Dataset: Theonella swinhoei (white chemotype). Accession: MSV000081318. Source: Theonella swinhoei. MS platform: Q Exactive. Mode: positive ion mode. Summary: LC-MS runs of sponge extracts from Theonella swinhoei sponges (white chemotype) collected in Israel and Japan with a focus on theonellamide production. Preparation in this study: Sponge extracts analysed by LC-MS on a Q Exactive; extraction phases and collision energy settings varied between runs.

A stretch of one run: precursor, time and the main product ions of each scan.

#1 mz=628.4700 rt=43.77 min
149.0233 / 1644
157.1223 / 724
175.1329 / 1758
223.0635 / 821
225.0425 / 543
227.2004 / 10000
228.2037 / 1562
233.1743 / 594
285.0093 / 1664
299.0612 / 1086
341.3047 / 604
355.0693 / 1957
356.0703 / 678
359.0278 / 900

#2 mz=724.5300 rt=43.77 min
157.1223 / 3506
167.0339 / 10000
171.1379 / 3972
175.1329 / 9453
199.1693 / 3892
227.2004 / 6270
233.1745 / 3911
255.2318 / 4622
301.1412 / 1791
307.2630 / 1945
341.3047 / 4746
365.3229 / 2218
413.2665 / 5444
414.2683 / 1967

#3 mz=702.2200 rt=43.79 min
149.0233 / 10000
150.0266 / 1103
167.0338 / 881
223.0634 / 373
227.2001 / 300
285.0092 / 961
299.0614 / 894
312.3255 / 881
341.3047 / 786
342.3076 / 378
355.0693 / 964
356.0698 / 323
359.0277 / 1009
360.0284 / 312

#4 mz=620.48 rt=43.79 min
157.1224 / 341
171.1379 / 3538
172.1414 / 484
175.1329 / 833
199.1693 / 9043
200.1727 / 1409
227.2004 / 10000
228.2038 / 1891
233.1742 / 290
255.2316 / 4836
256.2350 / 1034
275.2724 / 439
310.3099 / 577
312.3266 / 311

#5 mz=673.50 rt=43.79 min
227.2004 / 10000
228.2037 / 1753
233.1745 / 879
285.0085 / 400
299.0612 / 447
307.2628 / 550
312.3242 / 613
313.3285 / 423
341.3045 / 1366
342.3086 / 384
355.0692 / 475
356.0709 / 387
357.0682 / 357
359.0273 / 295

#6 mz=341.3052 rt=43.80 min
57.0344 / 2859
57.0707 / 10000
67.0550 / 1537
69.0706 / 1771
71.0863 / 9180
81.0705 / 2737
83.0862 / 2228
85.1018 / 5850
89.0604 / 523
95.0861 / 4724
97.1017 / 2249
109.1015 / 2651
123.1170 / 1059
341.3047 / 1309

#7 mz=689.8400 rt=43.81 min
149.0234 / 4712
157.1223 / 3882
175.1329 / 9561
233.1745 / 4072
299.0609 / 1191
307.2629 / 1440
313.2735 / 1748
332.2920 / 3645
341.3047 / 9365
342.3080 / 2402
359.0283 / 1245
361.0262 / 1327
381.2971 / 10000
382.3002 / 1846

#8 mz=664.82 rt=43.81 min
149.0234 / 684
157.1223 / 592
171.1380 / 6880
172.1413 / 947
175.1329 / 1392
199.1692 / 1168
227.2005 / 1581
228.2039 / 284
233.1746 / 583
255.2317 / 10000
256.2350 / 2034
307.2627 / 221
308.0919 / 345
359.0282 / 832

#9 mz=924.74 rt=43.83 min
195.0838 / 3789
338.1911 / 1649
341.3047 / 10000
342.3081 / 2625
356.2131 / 1512
357.2136 / 2607
358.1951 / 5845
359.2001 / 1736
389.1600 / 1890
415.2352 / 1636
430.2174 / 3425
430.2519 / 1786
431.2436 / 2268
433.2458 / 3530

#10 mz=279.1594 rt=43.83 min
57.0707 / 1176
71.0863 / 420
81.0704 / 221
95.0861 / 224
118.9428 / 1731
136.9532 / 1050
149.0233 / 10000
150.0267 / 997
160.9894 / 1327
179.0000 / 2859

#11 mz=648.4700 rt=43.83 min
227.2004 / 2620
233.1744 / 10000
234.1775 / 1338
264.0641 / 1288
291.2164 / 2489
307.2625 / 3682
309.2275 / 1404
312.3258 / 3296
318.9203 / 3210
319.2997 / 1517
320.3014 / 1400
338.3407 / 1639
341.3045 / 3862
362.1375 / 1810

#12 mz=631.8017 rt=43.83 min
133.0860 / 1687
149.0233 / 6240
157.1223 / 3586
175.1329 / 10000
176.1362 / 1008
227.2003 / 3828
228.2039 / 2720
233.1745 / 3940
244.2635 / 1039
287.0070 / 978
299.0617 / 989
307.2631 / 1687
341.3049 / 1680
357.0672 / 1276

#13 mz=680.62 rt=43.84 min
147.0651 / 710
149.0234 / 564
157.1223 / 241
171.1379 / 7500
172.1412 / 779
175.1329 / 696
199.1692 / 1262
227.2005 / 1437
228.2039 / 239
233.1746 / 397
255.2317 / 10000
256.2350 / 1731
312.3258 / 520
341.3044 / 214

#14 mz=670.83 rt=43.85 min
149.0232 / 2659
149.1325 / 3203
163.1481 / 2396
175.1330 / 1879
177.1639 / 1761
227.2004 / 8647
275.2731 / 7607
276.2768 / 2445
293.2836 / 5161
294.2873 / 1848
310.3100 / 10000
311.3134 / 3635
312.3250 / 2369
341.3049 / 2020

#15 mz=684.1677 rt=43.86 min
149.0234 / 9868
157.1224 / 3694
175.1330 / 8564
227.2005 / 5312
233.1747 / 3972
255.2315 / 4578
256.2354 / 3213
285.0095 / 4761
299.0616 / 3408
310.3102 / 7524
312.3259 / 5527
341.3047 / 8032
355.0694 / 3555
359.0281 / 10000

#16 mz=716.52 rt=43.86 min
149.0233 / 707
227.2005 / 421
249.2575 / 280
267.2681 / 1205
285.2786 / 1155
341.3047 / 10000
342.3080 / 1655

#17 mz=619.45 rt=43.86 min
135.1170 / 349
157.1225 / 352
171.1380 / 4148
172.1411 / 411
175.1331 / 783
199.1693 / 9165
200.1726 / 1324
227.2005 / 10000
228.2039 / 1625
255.2317 / 5610
256.2347 / 1002
275.2729 / 487
293.2838 / 413
310.3107 / 812

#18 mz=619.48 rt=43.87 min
157.1227 / 332
171.1380 / 3965
172.1411 / 452
175.1331 / 849
199.1693 / 8535
200.1725 / 1180
227.2005 / 10000
228.2037 / 1558
233.1744 / 339
255.2317 / 5796
256.2352 / 1068
275.2728 / 415
293.2838 / 327
310.3100 / 629

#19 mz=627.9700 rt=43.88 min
149.0234 / 1844
157.1224 / 648
175.1330 / 1584
223.0636 / 769
225.0426 / 455
227.2005 / 10000
228.2037 / 1323
233.1745 / 643
285.0094 / 1580
286.0095 / 328
299.0616 / 980
355.0698 / 1818
356.0705 / 635
359.0284 / 724

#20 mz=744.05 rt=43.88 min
157.0668 / 1169
175.1333 / 1399
238.0243 / 1337
338.1919 / 2185
339.1965 / 1038
341.3047 / 10000
342.3078 / 2208
356.2115 / 2096
357.2087 / 3311
375.2199 / 1349
430.2479 / 4658
431.2473 / 3022
433.2456 / 2915
441.3379 / 1118

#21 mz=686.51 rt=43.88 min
149.0234 / 10000
157.1225 / 2290
175.1329 / 6494
225.0429 / 2325
227.2004 / 3152
233.1747 / 2632
285.0096 / 3625
293.2835 / 2240
299.0614 / 2705
310.3103 / 5679
341.3048 / 5254
355.0699 / 2927
359.0283 / 6172
360.0287 / 2369

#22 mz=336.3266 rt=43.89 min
55.0551 / 2642
57.0708 / 3293
67.0550 / 4714
69.0707 / 7881
81.0705 / 9058
83.0862 / 7603
95.0862 / 10000
97.1017 / 6392
100.0762 / 3342
109.1016 / 5850
121.1016 / 3489
123.1172 / 3267
236.8775 / 2778
254.8883 / 3298

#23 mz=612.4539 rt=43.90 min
133.0861 / 694
149.0234 / 1068
157.1223 / 1356
175.1329 / 3630
227.2005 / 10000
228.2039 / 1196
233.1745 / 1331
256.2627 / 611
285.0095 / 2322
286.0101 / 826
299.0615 / 1620
355.0695 / 1794
356.0702 / 1023
447.1484 / 1882

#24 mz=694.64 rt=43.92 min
147.1167 / 1674
149.0233 / 10000
149.1324 / 1714
157.0859 / 2271
157.1223 / 3760
175.1329 / 9521
175.1481 / 2343
227.2003 / 1970
233.1744 / 5186
301.2881 / 2886
307.2628 / 1710
319.2990 / 6675
341.3046 / 2542
381.2962 / 1578

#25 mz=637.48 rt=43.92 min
149.0233 / 246
171.1379 / 4438
172.1412 / 533
175.1329 / 439
199.1692 / 8921
200.1726 / 1400
227.2004 / 10000
228.2038 / 1702
229.2060 / 206
255.2316 / 6313
256.2349 / 1193

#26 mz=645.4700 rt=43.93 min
135.1168 / 1295
149.0233 / 3667
149.1326 / 1119
157.1223 / 3826
175.1329 / 10000
233.1746 / 4277
284.2946 / 3083
285.2983 / 2206
307.2632 / 1490
310.3101 / 1306
312.3255 / 1071
319.3000 / 1556
341.3051 / 1614
643.4675 / 2864

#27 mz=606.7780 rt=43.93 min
129.0549 / 1030
133.0859 / 4263
149.0233 / 3887
157.1222 / 4751
169.0262 / 1578
171.1373 / 1121
175.0747 / 1315
175.1329 / 10000
176.1359 / 1025
177.1121 / 980
227.2007 / 2438
233.1746 / 3989
291.2157 / 961
309.2781 / 1698

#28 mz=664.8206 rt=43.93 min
149.0233 / 2401
157.1223 / 2800
171.1379 / 7471
172.1412 / 936
175.1329 / 6631
199.1693 / 2347
227.2004 / 4214
233.1745 / 2935
255.2316 / 10000
256.2349 / 2449
285.0100 / 880
307.2623 / 796
308.0925 / 1134
359.0284 / 3657

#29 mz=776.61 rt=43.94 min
167.0338 / 10000
175.1330 / 1171
184.0735 / 931
233.1745 / 279
241.1801 / 1964
255.2318 / 275
259.1913 / 1820
279.1577 / 330
307.2633 / 267
339.1955 / 289
341.3039 / 445
357.2073 / 1176
375.2172 / 316
505.2282 / 329

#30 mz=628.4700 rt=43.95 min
149.0233 / 1720
157.1224 / 688
175.1329 / 1450
223.0634 / 833
225.0427 / 545
227.2004 / 10000
228.2038 / 1696
233.1746 / 614
285.0094 / 1626
286.0092 / 402
299.0613 / 1053
355.0696 / 1708
356.0703 / 670
359.0283 / 832
